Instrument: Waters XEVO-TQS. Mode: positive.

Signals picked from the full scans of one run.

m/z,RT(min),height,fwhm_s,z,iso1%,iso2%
700.598,8.38,1.3e8,14,-,-,-
788.755,8.38,1.3e8,6,-,-,-
700.662,8.38,1.3e8,12,-,-,-
700.150,8.38,1.2e8,10,-,-,-
788.179,8.38,1.2e8,12,-,-,-
832.545,8.38,1.2e8,14,-,-,-
832.417,8.38,1.1e8,10,-,-,-
832.609,8.38,1.1e8,14,-,-,-
832.353,8.38,1.1e8,14,-,-,-
700.086,8.38,1.1e8,14,-,-,-
788.819,8.38,1.1e8,6,-,-,-
832.481,8.38,1.1e8,18,-,-,-
656.487,8.41,1.3e8,88,-,-,-
612.312,8.41,1.3e8,6,-,-,-
536.124,8.41,1.3e8,14,-,-,-
536.060,8.41,1.2e8,14,-,-,-
656.423,8.41,1.2e8,55,-,-,-
656.551,8.41,1.2e8,92,-,-,-
656.679,8.41,1.2e8,90,-,-,-
656.615,8.41,1.2e8,90,-,-,-
656.295,8.41,1.2e8,29,-,-,-
656.359,8.41,1.1e8,27,-,-,-
656.167,8.41,1.1e8,67,-,-,-
656.743,8.41,1.1e8,92,-,-,-
656.231,8.41,1.1e8,55,-,-,-
360.242,8.51,1.3e8,139,-,-,-
360.178,8.51,1.3e8,147,-,-,-
459.165,8.51,1.3e8,14,-,-,-
459.294,8.51,1.3e8,14,-,-,-
459.358,8.51,1.3e8,12,-,-,-
459.101,8.51,1.3e8,12,-,-,-
459.422,8.51,1.3e8,12,-,-,-
459.486,8.51,1.3e8,12,-,-,-
459.037,8.51,1.3e8,12,-,-,-
459.230,8.51,1.3e8,14,-,-,-
459.550,8.51,1.3e8,12,-,-,-
458.973,8.51,1.3e8,12,-,-,-
458.909,8.51,1.3e8,12,-,-,-
458.845,8.51,1.2e8,12,-,-,-
361.523,8.55,1.3e8,157,-,-,-
362.163,8.55,1.3e8,128,-,-,-
360.370,8.58,1.3e8,161,-,-,-
360.306,8.58,1.3e8,137,-,-,-
362.035,8.58,1.3e8,128,-,-,-
361.907,8.58,1.3e8,128,-,-,-
663.402,8.58,1.3e8,8,-,-,-
663.338,8.58,1.3e8,8,-,-,-
663.210,8.58,1.2e8,8,-,-,-
663.530,8.58,1.2e8,8,-,-,-
663.082,8.58,1.1e8,8,-,-,-
615.705,8.72,1.3e8,8,-,-,-
615.385,8.72,1.3e8,10,-,-,-
615.641,8.72,1.3e8,8,-,-,-
572.105,8.75,1.3e8,10,-,-,-
572.041,8.75,1.3e8,12,-,-,-
571.401,8.75,1.3e8,10,-,-,-
571.465,8.75,1.3e8,12,-,-,-
571.529,8.75,1.3e8,12,-,-,-
571.593,8.75,1.3e8,12,-,-,-
571.657,8.75,1.3e8,10,-,-,-
571.913,8.75,1.3e8,12,-,-,-
571.977,8.75,1.3e8,12,-,-,-
360.114,8.75,1.3e8,161,-,-,-
360.050,8.75,1.3e8,163,-,-,-
359.922,8.75,1.3e8,163,-,-,-
359.858,8.75,1.3e8,163,-,-,-
615.449,8.75,1.3e8,10,-,-,-
615.513,8.75,1.3e8,8,-,-,-
615.577,8.75,1.3e8,8,-,-,-
593.425,8.75,1.3e8,10,-,-,-
593.489,8.75,1.3e8,14,-,-,-
593.553,8.75,1.3e8,16,-,-,-
593.617,8.75,1.3e8,16,-,-,-
593.681,8.75,1.3e8,14,-,-,-
527.033,8.75,1.3e8,8,-,-,-
526.969,8.75,1.3e8,10,-,-,-
527.097,8.75,1.3e8,8,-,-,-
549.505,8.75,1.3e8,12,-,-,-
549.441,8.75,1.3e8,12,-,-,-
528.057,8.75,1.3e8,8,-,-,-
527.993,8.75,1.3e8,8,-,-,-
527.929,8.75,1.3e8,8,-,-,-
527.865,8.75,1.3e8,8,-,-,-
527.801,8.75,1.3e8,8,-,-,-
527.737,8.75,1.3e8,8,-,-,-
527.673,8.75,1.3e8,8,-,-,-
527.609,8.75,1.3e8,8,-,-,-
527.545,8.75,1.3e8,8,-,-,-
527.481,8.75,1.3e8,10,-,-,-
527.417,8.75,1.3e8,10,-,-,-
527.353,8.75,1.3e8,10,-,-,-
527.289,8.75,1.3e8,8,-,-,-
527.225,8.75,1.3e8,8,-,-,-
527.161,8.75,1.3e8,8,-,-,-
360.178,8.82,1.3e8,147,-,-,-
684.401,8.82,1.3e8,6,-,-,-
684.465,8.82,1.3e8,6,-,-,-
684.529,8.82,1.3e8,6,-,-,-
684.593,8.82,1.3e8,6,-,-,-
684.657,8.82,1.3e8,6,-,-,-
684.337,8.82,1.3e8,6,-,-,-
684.209,8.82,1.3e8,12,-,-,-
596.242,8.82,1.3e8,10,-,-,-
596.306,8.82,1.3e8,10,-,-,-
596.498,8.82,1.3e8,10,-,-,-
596.178,8.82,1.3e8,10,-,-,-
596.114,8.82,1.3e8,10,-,-,-
640.226,8.82,1.3e8,6,-,-,-
640.290,8.82,1.3e8,6,-,-,-
640.482,8.82,1.3e8,6,-,-,-
684.273,8.82,1.3e8,6,-,-,-
596.050,8.82,1.3e8,10,-,-,-
684.145,8.82,1.3e8,6,-,-,-
640.098,8.82,1.3e8,10,-,-,-
552.066,8.82,1.2e8,10,-,-,-
595.986,8.82,1.2e8,10,-,-,-
552.002,8.82,1.1e8,10,-,-,-
361.971,8.89,1.3e8,128,-,-,-
362.931,8.89,1.3e8,133,-,-,-
361.715,8.89,1.3e8,128,-,-,-
69.258,8.92,1.3e8,51,-,-,-
68.810,9.02,1.3e8,59,-,-,-
360.178,9.06,1.3e8,147,-,-,-
68.746,9.13,1.3e8,63,-,-,-
361.587,9.13,1.3e8,128,-,-,-
68.938,9.16,1.3e8,61,-,-,-
69.002,9.16,1.3e8,65,-,-,-
69.066,9.16,1.3e8,61,-,-,-
69.130,9.16,1.3e8,59,-,-,-
68.682,9.16,1.3e8,59,-,-,-
68.874,9.16,1.3e8,65,-,-,-
68.618,9.16,1.3e8,51,-,-,-
69.194,9.16,1.3e8,51,-,-,-
68.554,9.16,1.2e8,49,-,-,-
69.322,9.16,1.1e8,49,-,-,-
145.405,9.23,1.3e8,102,-,-,-
146.430,9.23,1.3e8,131,-,-,-
145.469,9.23,1.3e8,22,-,-,-
147.390,9.23,1.3e8,69,-,-,-
147.326,9.23,1.3e8,100,-,-,-
145.853,9.23,1.3e8,16,-,-,-
145.982,9.23,1.3e8,16,-,-,-
145.918,9.23,1.3e8,16,-,-,-
145.725,9.23,1.3e8,16,-,-,-
145.789,9.23,1.3e8,16,-,-,-
145.661,9.23,1.3e8,16,-,-,-
146.110,9.23,1.3e8,16,-,-,-
146.174,9.23,1.3e8,16,-,-,-
145.597,9.23,1.3e8,16,-,-,-
145.533,9.23,1.3e8,16,-,-,-
146.046,9.23,1.3e8,16,-,-,-
147.454,9.23,1.2e8,16,-,-,-
146.238,9.23,1.2e8,16,-,-,-
146.366,9.23,1.1e8,16,-,-,-
172.174,9.26,1.3e8,10,-,-,-
171.918,9.26,1.3e8,10,-,-,-
171.790,9.26,1.3e8,10,-,-,-
171.725,9.26,1.3e8,8,-,-,-
171.661,9.26,1.3e8,8,-,-,-
171.597,9.26,1.3e8,8,-,-,-
171.982,9.26,1.3e8,8,-,-,-
171.854,9.26,1.3e8,10,-,-,-
172.046,9.26,1.3e8,8,-,-,-
172.110,9.26,1.3e8,8,-,-,-
172.238,9.26,1.3e8,8,-,-,-
171.533,9.26,1.3e8,8,-,-,-
144.381,9.26,1.2e8,80,-,-,-
171.469,9.26,1.1e8,8,-,-,-
125.809,9.36,1.3e8,8,-,-,-
126.001,9.36,1.3e8,8,-,-,-
125.873,9.36,1.3e8,8,-,-,-
126.129,9.36,1.3e8,8,-,-,-
125.937,9.36,1.3e8,8,-,-,-
126.065,9.36,1.2e8,8,-,-,-
125.681,9.36,1.2e8,8,-,-,-
125.745,9.36,1.2e8,8,-,-,-
126.193,9.36,1.2e8,8,-,-,-
125.616,9.36,1.1e8,8,-,-,-
166.987,9.36,1.1e8,8,-,-,-
167.051,9.36,1.1e8,8,-,-,-
